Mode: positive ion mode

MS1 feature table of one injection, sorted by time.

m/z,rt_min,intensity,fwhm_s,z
426.357,6.78,3.1e3,4,-
546.400,6.79,8.0e3,5,1
494.320,6.79,7.3e3,7,1
788.611,6.79,4.0e3,20,-
239.966,6.79,6.5e3,13,-
677.340,6.79,5.5e3,3,1
429.319,6.79,3.0e3,4,1
551.356,6.79,2.6e3,4,1
536.370,6.80,1.2e4,4,-
490.329,6.80,4.8e3,3,1
560.380,6.80,4.4e3,4,1
229.139,6.80,3.8e3,7,-
394.268,6.80,3.7e3,3,-
472.366,6.80,2.4e3,8,-
287.662,6.80,2.0e3,5,-
522.368,6.80,2.0e3,3,-
502.373,6.81,5.2e3,5,1
507.327,6.81,4.4e3,5,1
341.665,6.81,8.3e3,4,2
666.357,6.81,5.3e3,4,1
272.933,6.81,4.4e3,11,-
682.323,6.81,4.1e3,4,1
626.385,6.81,2.5e3,3,-
421.231,6.81,2.1e3,14,-
608.354,6.81,2.0e3,3,-
463.302,6.83,5.3e3,4,-
458.346,6.83,3.2e3,5,1
626.373,6.83,2.5e3,2,-
437.197,6.83,3.1e3,2,-
354.289,6.83,2.3e3,3,-
419.275,6.84,6.1e3,5,1
273.917,6.84,3.4e3,4,-
516.354,6.84,3.7e3,5,1
375.249,6.85,6.3e3,7,1
217.104,6.85,6.0e3,8,-
399.249,6.85,5.8e3,3,-
474.297,6.85,3.8e3,3,1
400.272,6.85,3.0e3,8,-
377.268,6.85,2.5e3,3,1
574.388,6.86,4.2e3,3,1
